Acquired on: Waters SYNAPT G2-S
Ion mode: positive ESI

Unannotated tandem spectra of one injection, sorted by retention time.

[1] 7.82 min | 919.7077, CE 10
mz=919.713 | int=100; mz=880.535 | int=6
mz=835.940 | int=6; mz=820.024 | int=7
mz=700.144 | int=9; mz=694.884 | int=5
mz=602.384 | int=9; mz=564.508 | int=5
mz=443.503 | int=5; mz=390.054 | int=5
mz=283.760 | int=23; mz=164.993 | int=6
mz=90.964 | int=7; mz=53.944 | int=8

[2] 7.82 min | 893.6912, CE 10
mz=893.685 | int=100; mz=874.417 | int=21
mz=800.541 | int=23; mz=718.195 | int=18
mz=606.806 | int=32; mz=572.264 | int=21
mz=508.161 | int=18; mz=445.171 | int=18
mz=422.454 | int=20; mz=396.699 | int=20
mz=321.361 | int=18; mz=306.706 | int=18
mz=112.848 | int=18; mz=81.976 | int=18

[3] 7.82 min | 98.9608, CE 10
mz=94.351 | int=88; mz=74.644 | int=100
mz=61.695 | int=88; mz=57.397 | int=82

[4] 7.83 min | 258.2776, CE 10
mz=258.276 | int=100; mz=243.211 | int=27
mz=240.269 | int=32; mz=201.881 | int=38
mz=70.001 | int=16

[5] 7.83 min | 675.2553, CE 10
mz=675.261 | int=100; mz=675.248 | int=60
mz=654.604 | int=21; mz=537.106 | int=9
mz=511.193 | int=9; mz=496.203 | int=16
mz=414.179 | int=9; mz=387.306 | int=10
mz=358.239 | int=10; mz=348.001 | int=9
mz=347.031 | int=13; mz=332.709 | int=11
mz=266.058 | int=75; mz=192.990 | int=11

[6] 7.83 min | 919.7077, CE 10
mz=919.710 | int=100; mz=872.932 | int=9
mz=863.116 | int=25; mz=859.027 | int=9
mz=842.138 | int=9; mz=791.436 | int=13
mz=675.255 | int=13; mz=571.205 | int=10
mz=334.201 | int=9; mz=282.958 | int=9
mz=257.292 | int=8; mz=253.784 | int=8
mz=248.932 | int=9; mz=117.949 | int=9

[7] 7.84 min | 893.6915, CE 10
mz=893.688 | int=100; mz=856.798 | int=12
mz=800.075 | int=5; mz=534.834 | int=5
mz=534.090 | int=8; mz=529.058 | int=6
mz=481.481 | int=8; mz=385.960 | int=7
mz=373.925 | int=16; mz=345.065 | int=5
mz=335.979 | int=5; mz=311.769 | int=10
mz=211.985 | int=22; mz=151.199 | int=5

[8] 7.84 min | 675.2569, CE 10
mz=675.266 | int=46; mz=675.252 | int=100
mz=609.642 | int=10; mz=505.760 | int=8
mz=435.137 | int=8; mz=429.312 | int=14
mz=402.102 | int=9; mz=392.430 | int=7
mz=249.277 | int=9; mz=192.932 | int=18
mz=191.949 | int=10; mz=137.064 | int=8
mz=136.161 | int=21; mz=125.053 | int=7

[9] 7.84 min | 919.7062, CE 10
mz=919.708 | int=100; mz=908.279 | int=9
mz=762.595 | int=11; mz=757.161 | int=8
mz=671.976 | int=9; mz=631.961 | int=9
mz=596.672 | int=18; mz=592.375 | int=12
mz=522.648 | int=22; mz=511.541 | int=12
mz=491.016 | int=10; mz=278.104 | int=13
mz=198.950 | int=11; mz=71.084 | int=8

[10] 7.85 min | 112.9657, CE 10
mz=106.207 | int=100; mz=98.858 | int=100
mz=81.242 | int=100; mz=50.876 | int=93

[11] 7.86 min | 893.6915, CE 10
mz=893.695 | int=100; mz=893.681 | int=71
mz=859.415 | int=32; mz=822.362 | int=15
mz=822.323 | int=15; mz=602.435 | int=13
mz=566.309 | int=12; mz=506.129 | int=16
mz=499.086 | int=12; mz=485.165 | int=13
mz=416.122 | int=16; mz=380.363 | int=12
mz=284.293 | int=12

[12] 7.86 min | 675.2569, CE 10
mz=675.254 | int=100; mz=652.250 | int=4
mz=629.187 | int=3; mz=610.663 | int=7
mz=548.239 | int=4; mz=515.439 | int=3
mz=413.129 | int=4; mz=401.914 | int=3
mz=365.224 | int=3; mz=351.868 | int=3
mz=345.080 | int=4; mz=312.026 | int=3
mz=269.946 | int=3; mz=95.098 | int=3

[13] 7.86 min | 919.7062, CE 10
mz=919.703 | int=100; mz=902.331 | int=32
mz=793.488 | int=30; mz=758.016 | int=30
mz=710.033 | int=41; mz=672.866 | int=36
mz=557.241 | int=28; mz=534.288 | int=81
mz=534.154 | int=28; mz=414.835 | int=30
mz=328.384 | int=30; mz=291.222 | int=56
mz=268.003 | int=32; mz=246.998 | int=28

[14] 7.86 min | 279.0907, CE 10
mz=279.088 | int=97; mz=224.939 | int=39
mz=224.220 | int=61; mz=208.085 | int=32
mz=201.047 | int=100; mz=193.796 | int=26
mz=191.937 | int=29; mz=183.030 | int=39
mz=170.028 | int=45; mz=169.029 | int=60
mz=129.992 | int=23; mz=126.898 | int=23
mz=81.051 | int=23

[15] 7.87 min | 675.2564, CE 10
mz=675.256 | int=100; mz=650.551 | int=1
mz=598.192 | int=3; mz=584.694 | int=1
mz=567.416 | int=2; mz=523.952 | int=2
mz=509.394 | int=1; mz=503.991 | int=1
mz=487.033 | int=2; mz=450.360 | int=2
mz=394.228 | int=2; mz=329.748 | int=3
mz=315.080 | int=2; mz=297.232 | int=2

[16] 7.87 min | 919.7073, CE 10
mz=919.715 | int=100; mz=874.631 | int=72
mz=869.184 | int=46; mz=861.211 | int=46
mz=848.294 | int=39; mz=627.469 | int=46
mz=537.818 | int=46; mz=446.264 | int=65
mz=393.108 | int=72; mz=384.688 | int=48
mz=370.848 | int=74; mz=350.110 | int=78
mz=345.967 | int=87; mz=122.142 | int=37

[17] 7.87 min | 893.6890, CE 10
mz=893.697 | int=100; mz=889.951 | int=93
mz=846.875 | int=52; mz=703.071 | int=52
mz=657.826 | int=52; mz=541.720 | int=55
mz=361.344 | int=48; mz=308.187 | int=48

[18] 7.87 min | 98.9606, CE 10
mz=71.934 | int=100; mz=71.353 | int=100
mz=55.075 | int=100

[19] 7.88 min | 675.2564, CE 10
mz=675.256 | int=100; mz=656.248 | int=1
mz=622.104 | int=1; mz=612.201 | int=1
mz=503.727 | int=1; mz=429.152 | int=1

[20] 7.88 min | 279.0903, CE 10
mz=279.089 | int=100; mz=273.169 | int=11
mz=250.043 | int=19; mz=235.869 | int=11
mz=231.274 | int=11; mz=216.014 | int=14
mz=213.890 | int=26; mz=207.108 | int=14
mz=201.042 | int=26; mz=182.883 | int=20
mz=155.870 | int=26; mz=149.907 | int=11
mz=121.097 | int=11; mz=74.065 | int=11

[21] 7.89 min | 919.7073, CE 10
mz=919.700 | int=100; mz=850.332 | int=47
mz=824.128 | int=66; mz=820.969 | int=47
mz=647.926 | int=47; mz=604.236 | int=54
mz=564.895 | int=57; mz=396.125 | int=54
mz=302.113 | int=44; mz=266.923 | int=47
mz=133.147 | int=50; mz=97.008 | int=73
mz=81.933 | int=47; mz=63.905 | int=50

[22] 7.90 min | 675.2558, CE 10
mz=675.256 | int=100; mz=648.638 | int=1
mz=552.798 | int=1; mz=511.102 | int=1
mz=472.417 | int=1; mz=471.201 | int=1
mz=349.663 | int=1; mz=276.052 | int=1
mz=119.111 | int=1

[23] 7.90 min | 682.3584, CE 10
mz=682.359 | int=100; mz=673.639 | int=4
mz=662.257 | int=3; mz=660.998 | int=3
mz=553.960 | int=3; mz=482.079 | int=3
mz=465.883 | int=5; mz=414.098 | int=7
mz=396.199 | int=3; mz=247.113 | int=5
mz=243.052 | int=4; mz=229.106 | int=4
mz=182.086 | int=4; mz=181.084 | int=6

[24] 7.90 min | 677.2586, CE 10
mz=677.258 | int=100; mz=672.269 | int=4
mz=665.361 | int=3; mz=646.069 | int=6
mz=628.295 | int=4; mz=620.465 | int=5
mz=619.337 | int=3; mz=606.370 | int=3
mz=528.126 | int=3; mz=381.884 | int=3
mz=346.422 | int=3; mz=300.855 | int=3
mz=298.128 | int=3; mz=195.852 | int=7

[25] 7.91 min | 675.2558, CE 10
mz=675.256 | int=100; mz=402.799 | int=1

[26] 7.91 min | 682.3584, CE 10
mz=682.357 | int=100; mz=647.554 | int=3
mz=627.836 | int=9; mz=570.289 | int=4
mz=455.862 | int=8; mz=440.021 | int=4
mz=409.319 | int=3; mz=398.093 | int=4
mz=356.046 | int=3; mz=311.111 | int=4
mz=271.115 | int=8; mz=205.932 | int=7
mz=181.084 | int=4; mz=109.031 | int=7

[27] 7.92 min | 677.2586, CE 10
mz=677.259 | int=100; mz=675.195 | int=1
mz=661.456 | int=1; mz=641.584 | int=2
mz=639.258 | int=2; mz=614.083 | int=1
mz=553.231 | int=2; mz=545.613 | int=1
mz=543.155 | int=3; mz=501.487 | int=1
mz=495.438 | int=2; mz=461.183 | int=1
mz=406.008 | int=1; mz=400.791 | int=1

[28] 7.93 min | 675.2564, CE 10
mz=675.288 | int=2; mz=675.256 | int=100

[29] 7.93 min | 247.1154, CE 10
mz=205.105 | int=4; mz=181.083 | int=19
mz=166.942 | int=6; mz=97.028 | int=100
mz=85.063 | int=36; mz=73.909 | int=10
mz=57.070 | int=10

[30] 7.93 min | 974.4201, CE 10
mz=974.424 | int=24; mz=777.312 | int=5
mz=658.265 | int=4; mz=657.781 | int=10
mz=657.277 | int=38; mz=656.776 | int=51
mz=656.274 | int=100; mz=534.227 | int=7
mz=533.723 | int=10; mz=533.218 | int=24
mz=471.184 | int=5; mz=429.142 | int=7
mz=247.117 | int=5; mz=181.085 | int=11

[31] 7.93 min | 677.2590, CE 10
mz=677.258 | int=100; mz=666.093 | int=1
mz=664.223 | int=1; mz=623.523 | int=1
mz=612.759 | int=1; mz=611.283 | int=1
mz=611.083 | int=1; mz=561.050 | int=1
mz=545.742 | int=1; mz=515.582 | int=1
mz=513.657 | int=1; mz=507.883 | int=2
mz=433.483 | int=1; mz=397.772 | int=1

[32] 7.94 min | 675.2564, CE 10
mz=675.294 | int=2; mz=675.256 | int=100

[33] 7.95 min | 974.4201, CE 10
mz=974.420 | int=29; mz=657.776 | int=5
mz=657.277 | int=32; mz=656.774 | int=68
mz=656.273 | int=100; mz=533.723 | int=9
mz=533.218 | int=20; mz=471.184 | int=5
mz=429.138 | int=7; mz=181.084 | int=4

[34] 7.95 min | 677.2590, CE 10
mz=677.258 | int=100; mz=675.744 | int=1
mz=675.255 | int=1; mz=603.861 | int=1
mz=595.740 | int=1; mz=580.326 | int=1
mz=569.168 | int=1; mz=565.422 | int=2
mz=553.965 | int=3; mz=522.473 | int=1
mz=494.465 | int=1; mz=369.112 | int=1
mz=218.976 | int=1; mz=214.063 | int=2

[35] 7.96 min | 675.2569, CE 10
mz=675.291 | int=1; mz=675.257 | int=100

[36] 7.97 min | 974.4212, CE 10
mz=974.418 | int=10; mz=657.774 | int=12
mz=657.270 | int=10; mz=656.775 | int=73
mz=656.272 | int=100; mz=534.727 | int=4
mz=533.721 | int=4; mz=533.218 | int=27
mz=429.140 | int=6; mz=410.166 | int=6
mz=237.044 | int=4

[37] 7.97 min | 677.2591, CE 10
mz=677.259 | int=100; mz=663.084 | int=2
mz=650.470 | int=1; mz=621.892 | int=2
mz=621.714 | int=1; mz=555.206 | int=2
mz=553.363 | int=2; mz=532.072 | int=1
mz=531.070 | int=2; mz=512.412 | int=2
mz=415.129 | int=1; mz=277.073 | int=3
mz=152.945 | int=2; mz=70.063 | int=4

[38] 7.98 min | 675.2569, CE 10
mz=675.257 | int=100; mz=577.062 | int=1
mz=358.418 | int=1; mz=291.080 | int=1

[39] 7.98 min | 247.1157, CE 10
mz=247.115 | int=75; mz=234.112 | int=31
mz=209.047 | int=49; mz=190.930 | int=100
mz=181.083 | int=32; mz=167.924 | int=65
mz=145.049 | int=23; mz=111.899 | int=23
mz=85.064 | int=54; mz=63.059 | int=22

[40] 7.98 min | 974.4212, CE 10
mz=974.427 | int=28; mz=656.778 | int=100
mz=656.288 | int=61; mz=656.277 | int=77
mz=656.262 | int=39; mz=599.473 | int=40
mz=572.102 | int=17; mz=535.228 | int=17
mz=533.223 | int=29; mz=531.227 | int=19
mz=475.185 | int=26; mz=442.890 | int=19
mz=429.140 | int=29; mz=327.067 | int=17

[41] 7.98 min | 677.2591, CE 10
mz=677.256 | int=100; mz=662.740 | int=2
mz=661.649 | int=2; mz=657.769 | int=2
mz=654.222 | int=1; mz=631.868 | int=2
mz=580.822 | int=2; mz=557.667 | int=4
mz=509.337 | int=2; mz=328.034 | int=1
mz=271.023 | int=2; mz=270.014 | int=3
mz=214.017 | int=3; mz=188.032 | int=2

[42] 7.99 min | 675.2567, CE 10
mz=675.257 | int=100; mz=655.598 | int=1
mz=651.921 | int=1; mz=624.047 | int=1
mz=596.728 | int=1; mz=506.020 | int=1
mz=488.802 | int=1; mz=487.173 | int=1
mz=485.006 | int=1; mz=450.031 | int=1
mz=440.801 | int=1; mz=427.074 | int=1
mz=425.032 | int=1; mz=235.083 | int=1

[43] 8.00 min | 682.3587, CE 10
mz=682.358 | int=100; mz=666.250 | int=8
mz=617.789 | int=8; mz=554.213 | int=11
mz=551.740 | int=13; mz=527.846 | int=10
mz=518.878 | int=8; mz=506.699 | int=8
mz=503.815 | int=9; mz=480.757 | int=9
mz=436.969 | int=13; mz=322.973 | int=15
mz=280.910 | int=22; mz=181.085 | int=30

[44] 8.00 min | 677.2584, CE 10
mz=677.259 | int=100; mz=658.988 | int=4
mz=658.371 | int=5; mz=656.326 | int=3
mz=635.970 | int=4; mz=618.262 | int=4
mz=427.088 | int=3; mz=344.104 | int=3
mz=329.104 | int=3; mz=306.198 | int=3
mz=296.956 | int=3; mz=248.905 | int=5
mz=235.983 | int=3; mz=81.115 | int=3

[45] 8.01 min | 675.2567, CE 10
mz=675.253 | int=100; mz=642.614 | int=2
mz=621.276 | int=6; mz=602.237 | int=1
mz=601.193 | int=1; mz=536.438 | int=2
mz=506.232 | int=2; mz=484.285 | int=3
mz=411.938 | int=1; mz=408.399 | int=1
mz=369.110 | int=1; mz=335.032 | int=1
mz=316.057 | int=1; mz=257.831 | int=2

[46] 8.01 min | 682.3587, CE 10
mz=682.366 | int=100; mz=631.735 | int=32
mz=608.720 | int=49; mz=536.098 | int=40
mz=523.523 | int=34; mz=517.507 | int=34
mz=438.829 | int=53; mz=392.467 | int=36
mz=314.046 | int=49; mz=272.788 | int=38
mz=239.212 | int=32; mz=151.024 | int=34
mz=135.065 | int=32; mz=82.955 | int=36

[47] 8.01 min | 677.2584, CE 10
mz=677.257 | int=100; mz=674.514 | int=17
mz=630.840 | int=17; mz=614.402 | int=28
mz=601.427 | int=20; mz=588.105 | int=10
mz=540.210 | int=17; mz=431.146 | int=34
mz=395.207 | int=12; mz=364.211 | int=10
mz=283.686 | int=10; mz=265.743 | int=10
mz=130.094 | int=11; mz=70.055 | int=12

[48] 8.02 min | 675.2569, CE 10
mz=675.255 | int=100; mz=668.803 | int=4
mz=664.437 | int=4; mz=649.350 | int=3
mz=628.707 | int=3; mz=605.919 | int=3
mz=584.929 | int=3; mz=560.668 | int=3
mz=526.173 | int=2; mz=488.325 | int=4
mz=422.122 | int=3; mz=388.370 | int=11
mz=367.714 | int=3; mz=94.096 | int=3

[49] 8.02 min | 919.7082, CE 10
mz=919.710 | int=100; mz=913.552 | int=9
mz=888.168 | int=20; mz=863.626 | int=8
mz=665.598 | int=13; mz=633.784 | int=8
mz=555.742 | int=8; mz=549.788 | int=11
mz=549.154 | int=10; mz=519.455 | int=17
mz=507.277 | int=8; mz=415.941 | int=9
mz=245.924 | int=11; mz=100.043 | int=25

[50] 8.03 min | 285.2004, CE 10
mz=285.202 | int=100; mz=282.340 | int=12
mz=278.810 | int=19; mz=268.264 | int=23
mz=245.876 | int=17; mz=243.801 | int=12
mz=234.095 | int=19; mz=215.233 | int=18
mz=171.149 | int=12; mz=157.910 | int=24
mz=139.991 | int=15; mz=132.101 | int=12
mz=115.960 | int=16; mz=63.036 | int=16

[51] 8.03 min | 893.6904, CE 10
mz=893.686 | int=100; mz=776.424 | int=7
mz=766.961 | int=6; mz=577.056 | int=8
mz=534.334 | int=7; mz=508.350 | int=8
mz=504.044 | int=5; mz=446.301 | int=5
mz=433.368 | int=10; mz=263.104 | int=10
mz=248.803 | int=6; mz=187.846 | int=6
mz=166.960 | int=5; mz=99.969 | int=5

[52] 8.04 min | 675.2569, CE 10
mz=675.254 | int=100; mz=672.094 | int=2
mz=660.071 | int=3; mz=633.206 | int=4
mz=632.092 | int=2; mz=602.083 | int=2
mz=558.183 | int=7; mz=536.212 | int=2
mz=508.090 | int=3; mz=401.279 | int=3
mz=247.802 | int=2; mz=182.044 | int=2
mz=100.896 | int=2; mz=92.984 | int=2

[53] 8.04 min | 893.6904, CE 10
mz=893.697 | int=100; mz=873.855 | int=16
mz=829.457 | int=6; mz=805.995 | int=17
mz=783.577 | int=5; mz=770.941 | int=9
mz=735.293 | int=5; mz=653.753 | int=5
mz=530.579 | int=9; mz=447.683 | int=5
mz=409.122 | int=5; mz=327.401 | int=5
mz=137.994 | int=4; mz=85.020 | int=5

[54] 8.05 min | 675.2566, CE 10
mz=675.256 | int=100; mz=576.997 | int=3
mz=566.015 | int=2; mz=562.035 | int=2
mz=540.180 | int=2; mz=527.136 | int=2
mz=502.257 | int=3; mz=332.687 | int=2
mz=320.326 | int=3; mz=252.820 | int=4
mz=250.064 | int=3; mz=242.277 | int=2
mz=172.157 | int=2; mz=171.121 | int=5

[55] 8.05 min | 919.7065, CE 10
mz=919.713 | int=74; mz=919.697 | int=100
mz=913.623 | int=7; mz=908.957 | int=7
mz=894.095 | int=7; mz=893.585 | int=7
mz=782.049 | int=12; mz=741.321 | int=7
mz=731.922 | int=8; mz=716.189 | int=18
mz=507.473 | int=8; mz=455.373 | int=13
mz=342.175 | int=9; mz=132.912 | int=14

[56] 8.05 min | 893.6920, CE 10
mz=893.690 | int=100; mz=813.701 | int=13
mz=804.712 | int=9; mz=750.630 | int=6
mz=680.995 | int=13; mz=616.126 | int=6
mz=613.557 | int=8; mz=558.461 | int=5
mz=534.506 | int=5; mz=475.532 | int=5
mz=475.020 | int=14; mz=457.086 | int=4
mz=309.184 | int=4; mz=77.959 | int=4

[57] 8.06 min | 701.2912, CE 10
mz=701.290 | int=100; mz=634.803 | int=12
mz=634.314 | int=13; mz=573.286 | int=7
mz=474.397 | int=11; mz=405.341 | int=7
mz=360.376 | int=8; mz=337.739 | int=28
mz=329.120 | int=14; mz=309.237 | int=16
mz=272.970 | int=23; mz=227.030 | int=37
mz=184.796 | int=9; mz=145.117 | int=16

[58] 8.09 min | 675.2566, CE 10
mz=675.254 | int=100; mz=668.401 | int=3
mz=575.048 | int=1; mz=563.388 | int=4
mz=455.094 | int=2; mz=418.124 | int=2
mz=415.187 | int=2; mz=382.855 | int=2
mz=367.090 | int=2; mz=358.166 | int=3
mz=313.170 | int=2; mz=284.323 | int=1
mz=228.016 | int=2; mz=127.037 | int=2

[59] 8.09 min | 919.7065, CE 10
mz=919.702 | int=100; mz=868.953 | int=15
mz=854.018 | int=14; mz=748.742 | int=20
mz=685.246 | int=14; mz=638.366 | int=37
mz=632.250 | int=15; mz=618.012 | int=14
mz=548.787 | int=23; mz=504.873 | int=14
mz=499.269 | int=33; mz=342.758 | int=14
mz=174.014 | int=14; mz=69.057 | int=15

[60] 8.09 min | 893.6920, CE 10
mz=893.691 | int=100; mz=868.617 | int=19
mz=782.685 | int=19; mz=771.390 | int=16
mz=631.833 | int=15; mz=605.362 | int=14
mz=409.939 | int=15; mz=354.036 | int=14
mz=333.153 | int=33; mz=323.088 | int=15
mz=63.060 | int=15
